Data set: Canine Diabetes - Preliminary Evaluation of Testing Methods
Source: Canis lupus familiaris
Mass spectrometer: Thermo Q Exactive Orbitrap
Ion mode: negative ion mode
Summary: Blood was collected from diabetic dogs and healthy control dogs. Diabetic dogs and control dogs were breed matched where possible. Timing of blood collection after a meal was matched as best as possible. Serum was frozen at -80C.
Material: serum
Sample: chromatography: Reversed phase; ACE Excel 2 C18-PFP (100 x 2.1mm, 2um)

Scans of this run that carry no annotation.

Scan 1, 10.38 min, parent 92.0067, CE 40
(65.0139 100%)

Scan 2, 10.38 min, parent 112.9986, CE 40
(68.9952 100%)

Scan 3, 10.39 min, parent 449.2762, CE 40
(326.3527 5%)
(300.8474 5%)
(244.0836 6%)
(92.0833 9%)
(74.0242 100%)
(70.0840 6%)
(65.0214 6%)

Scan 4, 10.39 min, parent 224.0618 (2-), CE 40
(351.1635 28%)
(286.4373 7%)
(224.0610 9%)
(146.0320 7%)
(135.9648 7%)
(96.9599 100%)
(92.0857 9%)
(53.7086 6%)

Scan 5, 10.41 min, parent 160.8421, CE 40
(160.8424 100%)
(132.9808 5%)
(104.9862 11%)
(92.0841 9%)
(90.0349 4%)
(73.0289 10%)
(71.0132 5%)
(59.0130 5%)

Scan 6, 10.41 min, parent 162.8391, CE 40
(162.8393 100%)
(121.0519 14%)
(118.9928 56%)
(116.8627 6%)
(94.9808 6%)

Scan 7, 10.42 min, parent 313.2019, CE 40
(269.0360 36%)
(122.8506 40%)
(117.9470 34%)
(117.0547 36%)
(92.0866 100%)
(92.0808 73%)

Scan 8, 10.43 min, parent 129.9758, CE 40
(127.9815 3%)
(89.0142 6%)
(65.0139 5%)
(61.9877 100%)

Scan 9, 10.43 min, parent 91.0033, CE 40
(87.1841 44%)
(85.9053 38%)
(81.4512 37%)
(65.0139 100%)
(60.5431 45%)

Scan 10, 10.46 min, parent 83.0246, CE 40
(83.0247 100%)
(68.0009 3%)
(66.9586 1%)

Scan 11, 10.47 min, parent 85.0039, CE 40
(85.0039 100%)
(57.9927 5%)

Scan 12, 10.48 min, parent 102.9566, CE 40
(75.0079 8%)
(74.9615 18%)
(61.9878 11%)
(59.0132 100%)
(57.0337 7%)

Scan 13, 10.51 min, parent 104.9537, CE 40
(98.2062 90%)
(81.9708 100%)
(70.4400 87%)

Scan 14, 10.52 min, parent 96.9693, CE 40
(96.9691 18%)
(78.9585 100%)

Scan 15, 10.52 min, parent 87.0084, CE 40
(87.0083 100%)

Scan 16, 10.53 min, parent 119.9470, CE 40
(103.9500 3%)
(92.0840 4%)
(65.0140 5%)
(61.9877 100%)

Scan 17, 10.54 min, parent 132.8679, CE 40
(132.8680 100%)
(109.9170 2%)
(106.0409 2%)
(96.9695 4%)
(91.0301 2%)
(67.0296 2%)
(65.0137 1%)

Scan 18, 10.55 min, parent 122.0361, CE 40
(122.0352 15%)
(95.0252 11%)
(92.0848 12%)
(67.0295 14%)
(61.9877 100%)

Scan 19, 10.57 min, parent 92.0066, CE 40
(65.0139 100%)

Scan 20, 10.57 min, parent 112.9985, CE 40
(68.9952 100%)

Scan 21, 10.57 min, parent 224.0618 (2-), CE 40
(429.7546 7%)
(362.0910 7%)
(351.1631 14%)
(224.0616 14%)
(164.7337 8%)
(161.3436 8%)
(147.5447 7%)
(145.0664 31%)
(142.0355 8%)
(131.4628 7%)
(100.9402 6%)
(96.9599 100%)
(55.2239 7%)
(53.2225 6%)

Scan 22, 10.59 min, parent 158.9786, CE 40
(132.0573 7%)
(130.9837 71%)
(124.8416 6%)
(102.9883 100%)
(86.9930 6%)
(62.9737 6%)

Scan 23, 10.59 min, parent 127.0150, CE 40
(127.0145 36%)
(92.0853 100%)
(92.0806 24%)
(85.0405 25%)
(68.0141 20%)

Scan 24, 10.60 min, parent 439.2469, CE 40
(193.3853 91%)
(170.5479 100%)
(170.4772 95%)
(87.7510 86%)
(75.8345 88%)
(60.7931 87%)
(58.3686 96%)
(52.2606 86%)

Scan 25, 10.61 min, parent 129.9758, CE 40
(121.9058 2%)
(92.0823 3%)
(65.0140 8%)
(61.9878 100%)

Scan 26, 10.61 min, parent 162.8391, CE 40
(162.8391 100%)
(136.0522 9%)
(121.0520 51%)
(118.9929 67%)
(92.0844 7%)
(82.0405 9%)

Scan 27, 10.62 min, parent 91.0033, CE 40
(79.2859 64%)
(77.4159 70%)
(65.0139 100%)
(55.0105 67%)

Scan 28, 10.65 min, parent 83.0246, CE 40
(83.0247 100%)
(68.0010 3%)

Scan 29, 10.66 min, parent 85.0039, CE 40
(85.0039 100%)
(57.9928 7%)

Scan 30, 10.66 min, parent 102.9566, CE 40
(85.0556 8%)
(74.9613 40%)
(61.9879 19%)
(59.9876 8%)
(59.0132 100%)
